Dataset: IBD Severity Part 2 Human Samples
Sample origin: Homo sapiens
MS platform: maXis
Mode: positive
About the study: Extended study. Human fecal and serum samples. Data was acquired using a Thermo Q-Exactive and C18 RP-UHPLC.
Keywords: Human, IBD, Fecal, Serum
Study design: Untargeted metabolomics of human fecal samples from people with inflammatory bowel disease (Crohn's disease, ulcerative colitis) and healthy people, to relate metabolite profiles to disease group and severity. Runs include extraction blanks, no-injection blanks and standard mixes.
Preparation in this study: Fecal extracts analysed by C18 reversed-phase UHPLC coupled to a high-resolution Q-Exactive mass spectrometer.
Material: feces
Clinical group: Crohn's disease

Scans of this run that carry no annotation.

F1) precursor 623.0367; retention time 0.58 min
mass,Relative intensity
623.0315,1.00
540.0063,0.75
477.9878,0.28
558.0160,0.25
393.9705,0.15
475.9940,0.14
455.9872,0.11
541.0106,0.11
415.9719,0.08
413.9761,0.07

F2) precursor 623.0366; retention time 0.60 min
mass,Relative intensity
623.0320,1.00
540.0058,0.87
477.9891,0.30
558.0170,0.28
475.9933,0.15
393.9708,0.12
415.9736,0.11
455.9887,0.10
541.0071,0.09
413.9736,0.08

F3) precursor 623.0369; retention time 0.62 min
mass,Relative intensity
623.0326,1.00
540.0065,0.92
558.0167,0.30
477.9905,0.30
455.9876,0.20
475.9945,0.15
393.9722,0.15
413.9792,0.11
541.0077,0.10
415.9720,0.07

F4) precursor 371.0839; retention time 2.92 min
mass,Relative intensity
223.0287,1.00
205.0175,0.96
241.0401,0.49
187.0074,0.36
259.0469,0.20
224.0356,0.11
58.9615,0.08
100.9704,0.08
132.9983,0.08
70.0647,0.07

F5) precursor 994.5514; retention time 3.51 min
mass,Relative intensity
768.3813,1.00
994.5447,0.54
769.3834,0.34
734.4082,0.06
770.3762,0.05
653.7442,0.05

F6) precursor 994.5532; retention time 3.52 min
mass,Relative intensity
768.3798,1.00
994.5485,0.44
769.3854,0.32
644.0073,0.11
671.3223,0.11
770.3851,0.10

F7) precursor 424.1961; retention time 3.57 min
mass,Relative intensity
180.1030,1.00
124.0773,0.20
120.0796,0.11
96.0834,0.09
165.0556,0.07
275.1081,0.06
130.0880,0.06
335.0215,0.05
329.0322,0.05

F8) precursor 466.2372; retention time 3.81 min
mass,Relative intensity
344.1730,1.00
285.1593,0.27
345.1778,0.20
343.1673,0.19
286.1627,0.08

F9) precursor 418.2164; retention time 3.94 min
mass,Relative intensity
294.1371,1.00
295.1411,0.25
235.1227,0.11
120.0821,0.10
249.1392,0.08
293.1246,0.05

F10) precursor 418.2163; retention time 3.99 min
mass,Relative intensity
294.1372,1.00
295.1402,0.23
249.1402,0.14
235.1291,0.06
234.1146,0.05
279.1109,0.05

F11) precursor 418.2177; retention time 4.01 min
mass,Relative intensity
294.1382,1.00
295.1390,0.25
235.1237,0.21
120.0800,0.13
249.1370,0.08
144.0813,0.08
293.1247,0.05
325.9551,0.05
250.1440,0.05
306.1090,0.04

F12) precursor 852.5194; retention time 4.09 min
mass,Relative intensity
852.5075,1.00
166.0874,0.04
612.2242,0.04

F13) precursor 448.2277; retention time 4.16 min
mass,Relative intensity
324.1469,1.00
325.1512,0.19
146.0600,0.18
179.0951,0.13
309.1234,0.12
166.0853,0.09
180.1009,0.07
251.1189,0.06
293.1254,0.05
120.0803,0.05

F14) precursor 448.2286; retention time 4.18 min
mass,Relative intensity
324.1471,1.00
146.0607,0.44
325.1494,0.29
179.0955,0.28
180.1000,0.26
309.1266,0.25
166.0871,0.23
120.0799,0.23
145.0530,0.16
134.0978,0.15

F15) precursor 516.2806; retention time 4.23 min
mass,Relative intensity
516.2735,1.00
396.3294,0.37
397.3313,0.06
398.3268,0.05
260.0792,0.04
309.0904,0.04
395.1032,0.03

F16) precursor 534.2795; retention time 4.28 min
mass,Relative intensity
429.2329,1.00
465.2509,0.98
447.2408,0.95
483.2632,0.59
448.2440,0.45
411.2242,0.34
511.2591,0.20
493.2457,0.19
484.2655,0.18
408.1080,0.16

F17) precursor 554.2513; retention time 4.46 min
mass,Relative intensity
554.2453,1.00
536.2316,0.12
538.2316,0.03
518.2223,0.03
537.2441,0.02
500.2174,0.02
242.9522,0.02
502.2556,0.02
486.5422,0.02
280.1681,0.01

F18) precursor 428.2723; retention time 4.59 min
mass,Relative intensity
355.2627,1.00
356.2668,0.26
428.2731,0.22
213.1682,0.16
426.2965,0.14
411.2217,0.11
373.2747,0.09
149.1324,0.07
145.1043,0.07
227.1500,0.07

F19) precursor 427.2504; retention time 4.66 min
mass,Relative intensity
427.2462,1.00
105.0706,0.03
371.2585,0.03
90.9772,0.02
107.0847,0.02
93.0699,0.02
135.1160,0.02
119.0860,0.02
188.9184,0.02
261.1860,0.02

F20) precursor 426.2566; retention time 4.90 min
mass,Relative intensity
353.2473,1.00
335.2377,0.33
371.2593,0.30
354.2506,0.28
271.1738,0.19
408.2440,0.16
389.2679,0.16
399.2378,0.10
307.2410,0.09
417.7484,0.09

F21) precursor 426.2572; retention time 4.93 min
mass,Relative intensity
353.2484,1.00
371.2556,0.32
354.2482,0.19
335.2414,0.14
390.2615,0.11
408.2466,0.09
372.2677,0.09
399.7393,0.09
334.0704,0.08
399.2317,0.08

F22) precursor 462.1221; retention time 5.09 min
mass,Relative intensity
315.0504,1.00
316.0529,0.21
287.1380,0.10
160.0770,0.09
339.1359,0.07
171.0002,0.06
459.3044,0.06
273.0375,0.05
188.9152,0.05
389.1688,0.05

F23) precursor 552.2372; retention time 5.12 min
mass,Relative intensity
413.2376,1.00
493.1948,0.75
511.2036,0.71
395.2252,0.57
431.2457,0.29
529.2165,0.27
512.2084,0.26
494.1958,0.25
414.2414,0.20
396.2271,0.14

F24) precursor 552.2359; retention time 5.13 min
mass,Relative intensity
413.2370,1.00
511.2055,0.99
493.1940,0.92
395.2252,0.73
431.2480,0.52
529.2123,0.44
414.2397,0.27
494.1953,0.23
512.2036,0.20
513.2015,0.17

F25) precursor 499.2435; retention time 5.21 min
mass,Relative intensity
453.2589,1.00
454.2624,0.22
355.2616,0.10
469.2473,0.08
445.2166,0.06
455.2668,0.06
417.2440,0.05
435.2491,0.05
471.2677,0.05
456.2467,0.04

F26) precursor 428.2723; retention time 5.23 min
mass,Relative intensity
355.2638,1.00
356.2661,0.31
373.2740,0.11
337.2559,0.06
245.1515,0.06
357.2716,0.05

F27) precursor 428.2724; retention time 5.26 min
mass,Relative intensity
355.2633,1.00
356.2693,0.20
373.2765,0.09
245.1496,0.07
337.2516,0.04

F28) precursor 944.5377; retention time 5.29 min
mass,Relative intensity
441.3729,1.00
423.3634,0.84
442.3771,0.26
424.3657,0.25
599.3933,0.18
147.0652,0.13
129.0542,0.09
141.0175,0.09
203.1787,0.09
405.3516,0.08

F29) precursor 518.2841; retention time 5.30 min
mass,Relative intensity
449.2581,1.00
431.2474,0.83
413.2362,0.66
395.2261,0.36
450.2625,0.27
432.2484,0.24
414.2395,0.14
396.2318,0.09
477.2495,0.07
451.2651,0.06

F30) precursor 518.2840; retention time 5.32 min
mass,Relative intensity
449.2582,1.00
413.2373,0.84
431.2487,0.83
432.2509,0.25
395.2227,0.20
450.2646,0.19
396.2269,0.13
414.2403,0.12
467.2668,0.10
451.2630,0.09

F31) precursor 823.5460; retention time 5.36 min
mass,Relative intensity
823.5388,1.00
467.2696,0.88
449.2589,0.60
431.2484,0.47
357.2790,0.39
468.2710,0.31
413.2364,0.15
787.5195,0.14
805.5326,0.12
450.2635,0.12

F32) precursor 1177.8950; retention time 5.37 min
mass,Relative intensity
357.2793,1.00
375.2888,0.35
358.2825,0.25
376.2921,0.07
749.5687,0.06
339.2676,0.05

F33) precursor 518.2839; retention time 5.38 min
mass,Relative intensity
467.2683,1.00
431.2472,0.89
449.2581,0.70
413.2370,0.54
468.2729,0.27
432.2527,0.22
395.2245,0.20
450.2612,0.19
414.2386,0.19
396.2296,0.10

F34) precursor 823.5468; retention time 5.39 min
mass,Relative intensity
820.4531,1.00
819.4494,0.99
823.5345,0.89
467.2672,0.69
449.2579,0.48
431.2490,0.37
821.4581,0.36
468.2708,0.23
450.2593,0.14
805.5214,0.14

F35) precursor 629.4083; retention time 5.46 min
mass,Relative intensity
629.4023,1.00
626.3992,0.01
246.9831,0.01
372.2197,0.01
260.9091,0.01
291.1280,0.01
142.9437,0.01
421.3402,0.01
381.3139,0.01
573.3365,0.01

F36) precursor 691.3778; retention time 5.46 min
mass,Relative intensity
691.3746,1.00
573.3420,0.18
574.3505,0.12
591.3587,0.12
629.4183,0.11
630.4055,0.05
84.0826,0.05
598.9764,0.05
575.3527,0.04
393.0313,0.04

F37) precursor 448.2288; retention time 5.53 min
mass,Relative intensity
160.0762,1.00
289.1542,0.17
161.0793,0.15
301.1574,0.11
229.1367,0.11
132.0825,0.08
130.0642,0.07
290.1593,0.05
274.1698,0.05
230.1376,0.05

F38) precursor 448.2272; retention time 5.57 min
mass,Relative intensity
160.0765,1.00
229.1312,0.14
289.1537,0.14
161.0776,0.14
301.1518,0.13
289.2177,0.12
132.0821,0.09
230.1342,0.08
130.0685,0.08
145.0521,0.06

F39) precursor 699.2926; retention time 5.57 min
mass,Relative intensity
699.2856,1.00
563.2691,0.18
361.2319,0.11
562.2606,0.08
142.9381,0.06
81.0709,0.04

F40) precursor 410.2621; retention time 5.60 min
mass,Relative intensity
355.2629,1.00
337.2540,0.45
373.2742,0.28
356.2659,0.23
338.2582,0.13
374.2786,0.10
392.2476,0.07
159.1185,0.07
227.1426,0.07
392.7490,0.06

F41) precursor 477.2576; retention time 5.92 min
mass,Relative intensity
449.2566,1.00
431.2477,0.74
450.2610,0.33
413.2346,0.27
432.2517,0.20
467.2663,0.15
395.2263,0.15
414.2400,0.08
396.2261,0.07
451.2593,0.05

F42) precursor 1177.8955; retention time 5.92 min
mass,Relative intensity
357.2793,1.00
375.2884,0.47
358.2819,0.25
785.5903,0.24
376.2926,0.14
786.5904,0.13
393.2970,0.11
787.5893,0.05
749.5668,0.04

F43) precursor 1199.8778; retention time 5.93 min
mass,Relative intensity
415.2821,1.00
433.2944,0.34
807.5762,0.33
416.2862,0.23
808.5736,0.10
434.2937,0.07

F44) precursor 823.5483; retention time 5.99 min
mass,Relative intensity
823.5389,1.00
449.2653,0.20
467.2776,0.18
431.2480,0.15
627.8972,0.09
627.3953,0.07
358.2838,0.05
689.1887,0.05
437.2609,0.05
363.2710,0.05

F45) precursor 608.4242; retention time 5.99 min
mass,Relative intensity
357.2773,1.00
608.4279,0.13
449.2567,0.12
421.2772,0.11
599.4061,0.07
579.2019,0.06
201.1732,0.06
431.2526,0.06
467.2570,0.05
359.2787,0.05

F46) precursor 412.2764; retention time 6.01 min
mass,Relative intensity
357.2802,1.00
358.2790,0.21
355.2616,0.20
130.0907,0.16
195.1373,0.11
161.1331,0.09
217.1941,0.09
95.0870,0.09
235.1682,0.08
321.2595,0.08

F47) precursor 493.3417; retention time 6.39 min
mass,Relative intensity
184.0735,1.00
313.2749,0.17
185.0769,0.13
331.2800,0.05

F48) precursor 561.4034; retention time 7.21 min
mass,Relative intensity
288.9250,1.00
346.2740,0.89
388.1945,0.70
137.0992,0.67

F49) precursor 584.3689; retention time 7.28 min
mass,Relative intensity
561.3462,1.00
562.3495,0.35
579.3569,0.34
543.3354,0.21
580.3610,0.14
544.3386,0.08
581.3614,0.05

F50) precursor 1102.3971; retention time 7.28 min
mass,Relative intensity
644.0137,1.00
481.3646,0.23
645.0130,0.16

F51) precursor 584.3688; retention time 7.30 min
mass,Relative intensity
561.3477,1.00
562.3482,0.38
579.3540,0.32
543.3371,0.17
580.3645,0.15
563.3480,0.10
544.3345,0.08
581.3717,0.04

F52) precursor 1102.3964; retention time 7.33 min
mass,Relative intensity
644.0099,1.00
481.3648,0.21
645.0180,0.12
482.3720,0.08
646.0167,0.04

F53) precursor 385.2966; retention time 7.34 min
mass,Relative intensity
385.2931,1.00
163.1494,0.18
355.2083,0.11
373.2264,0.10
95.0876,0.10
356.2185,0.09
135.1144,0.07
173.1325,0.07
131.0874,0.07
145.1009,0.06

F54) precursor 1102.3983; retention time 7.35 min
mass,Relative intensity
644.0085,1.00
481.3690,0.26
645.0187,0.10
482.3705,0.10

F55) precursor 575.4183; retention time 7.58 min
mass,Relative intensity
575.4153,1.00
535.2739,0.06
133.1022,0.03
573.3395,0.03
489.3240,0.02

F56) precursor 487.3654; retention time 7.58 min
mass,Relative intensity
487.3603,1.00
332.8863,0.04
345.1429,0.03

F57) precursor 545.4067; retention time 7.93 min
mass,Relative intensity
545.4010,1.00
521.2523,0.05
513.3871,0.03

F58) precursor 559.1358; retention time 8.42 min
mass,Relative intensity
559.1324,1.00
557.2516,0.04
225.0632,0.04
224.0691,0.03
223.0654,0.02
358.0666,0.02
301.2152,0.02
226.9520,0.02
301.0615,0.02
125.0592,0.02

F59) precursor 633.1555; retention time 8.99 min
mass,Relative intensity
633.1490,1.00
355.0707,0.07
373.1021,0.06
357.0625,0.05
629.4777,0.05
195.0974,0.04
267.0023,0.04
299.0598,0.03
302.2307,0.03
123.0432,0.03

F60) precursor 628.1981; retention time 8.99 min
mass,Relative intensity
355.0701,1.00
223.0646,0.36
356.0768,0.31
299.0596,0.30
285.0101,0.23
266.9992,0.20
73.0473,0.18
225.0421,0.16
371.1034,0.15
372.1049,0.14

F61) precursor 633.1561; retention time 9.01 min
mass,Relative intensity
633.1501,1.00
357.0713,0.07
223.0631,0.02
73.0478,0.02
299.0634,0.02
356.0721,0.02
355.0693,0.02
225.0639,0.02
285.0089,0.01
301.0602,0.01

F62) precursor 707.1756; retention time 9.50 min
mass,Relative intensity
707.1683,1.00
357.0700,0.04
223.0640,0.03
356.0742,0.03
301.0621,0.03
299.0637,0.03
355.0710,0.03
361.0285,0.02
360.0217,0.02
224.0635,0.01

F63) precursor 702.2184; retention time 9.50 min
mass,Relative intensity
355.0694,1.00
359.0264,0.42
299.0638,0.41
371.1035,0.38
223.0661,0.32
356.0706,0.29
357.0664,0.29
297.0840,0.18
285.0096,0.15
281.0533,0.15

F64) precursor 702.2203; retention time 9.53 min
mass,Relative intensity
355.0696,1.00
356.0699,0.55
223.0619,0.33
371.1004,0.33
359.0302,0.32
299.0650,0.29
285.0078,0.28
357.0683,0.23
429.0902,0.21
373.0969,0.18

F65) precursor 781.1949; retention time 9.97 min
mass,Relative intensity
781.1860,1.00
355.0713,0.09
356.0721,0.09
357.0691,0.07
223.0643,0.06
299.0610,0.06
300.0623,0.05
371.1022,0.04
372.1025,0.04
373.1012,0.03

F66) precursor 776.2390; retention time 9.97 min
mass,Relative intensity
355.0695,1.00
371.1015,0.41
356.0703,0.34
359.0277,0.29
223.0656,0.25
372.1007,0.24
429.0867,0.19
297.0817,0.18
445.1254,0.16
299.0630,0.16

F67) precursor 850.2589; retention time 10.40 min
mass,Relative intensity
355.0698,1.00
371.1015,0.61
356.0713,0.41
299.0611,0.36
429.0873,0.33
372.1016,0.30
445.1205,0.26
359.0283,0.24
357.0688,0.19
281.0520,0.15

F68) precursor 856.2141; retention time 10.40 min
mass,Relative intensity
856.2043,1.00
355.0708,0.44
356.0705,0.38
373.0984,0.37
357.0686,0.34
358.0690,0.31
299.0586,0.27
372.0987,0.23
431.0840,0.17
359.0295,0.13

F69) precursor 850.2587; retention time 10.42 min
mass,Relative intensity
355.0704,1.00
371.1013,0.55
356.0698,0.34
429.0896,0.32
299.0629,0.29
223.0643,0.29
359.0276,0.26
357.0699,0.23
445.1208,0.22
372.1035,0.19

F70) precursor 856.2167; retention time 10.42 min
mass,Relative intensity
856.2064,1.00
355.0707,0.65
357.0672,0.55
356.0703,0.49
373.0981,0.44
371.1009,0.41
372.1033,0.40
358.0676,0.28
299.0610,0.24
429.0837,0.22

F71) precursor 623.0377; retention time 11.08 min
mass,Relative intensity
623.0347,1.00
540.0048,0.71
477.9897,0.19
558.0229,0.13
393.9641,0.11
158.9631,0.10
475.9979,0.09
541.0147,0.09
353.9581,0.08
351.9649,0.08

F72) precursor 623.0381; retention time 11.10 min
mass,Relative intensity
623.0317,1.00
540.0051,0.73
477.9885,0.40
558.0168,0.22
475.9927,0.17
415.9746,0.13
541.0069,0.12
216.9231,0.11
158.9674,0.10
455.9938,0.09

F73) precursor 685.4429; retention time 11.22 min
mass,Relative intensity
685.4347,1.00

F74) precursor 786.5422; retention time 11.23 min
mass,Relative intensity
124.0878,1.00
122.0963,0.49
607.3856,0.32
663.4561,0.32
551.3257,0.26
608.3959,0.20
552.3330,0.19
125.0899,0.14
664.4558,0.14
495.2602,0.08

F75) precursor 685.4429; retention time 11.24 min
mass,Relative intensity
685.4356,1.00

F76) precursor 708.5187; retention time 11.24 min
mass,Relative intensity
663.4537,1.00
607.3908,0.93
551.3292,0.68
495.2655,0.50
664.4600,0.40
608.3887,0.39
552.3334,0.30
496.2714,0.12
226.9516,0.07
553.3393,0.06

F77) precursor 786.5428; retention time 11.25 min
mass,Relative intensity
124.0869,1.00
122.0959,0.41
663.4544,0.27
551.3268,0.23
607.3881,0.22
608.3915,0.14
664.4518,0.10
495.2643,0.10
125.0874,0.09
552.3334,0.07

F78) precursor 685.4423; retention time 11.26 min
mass,Relative intensity
685.4348,1.00

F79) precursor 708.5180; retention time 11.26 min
mass,Relative intensity
607.3923,1.00
551.3278,0.80
663.4539,0.76
495.2645,0.66
664.4568,0.50
608.3947,0.48
552.3280,0.38
609.3935,0.12
496.2720,0.12
90.9785,0.08

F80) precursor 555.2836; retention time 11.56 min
mass,Relative intensity
226.9504,1.00
123.0417,0.85
158.9637,0.84
216.9237,0.45
90.9769,0.41
553.2834,0.33
366.2001,0.33
339.1408,0.28
217.0846,0.26
552.6443,0.26

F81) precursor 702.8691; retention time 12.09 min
mass,Relative intensity
226.9519,1.00
158.9645,0.14
362.9245,0.13
216.9208,0.07
90.9750,0.05
430.9178,0.05

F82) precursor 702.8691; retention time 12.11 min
mass,Relative intensity
226.9524,1.00
362.9282,0.19
158.9646,0.13
294.9428,0.09
430.9166,0.08
90.9771,0.06

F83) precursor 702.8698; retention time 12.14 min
mass,Relative intensity
226.9515,1.00
362.9258,0.18
158.9643,0.14
430.9128,0.11
294.9380,0.06
90.9771,0.04
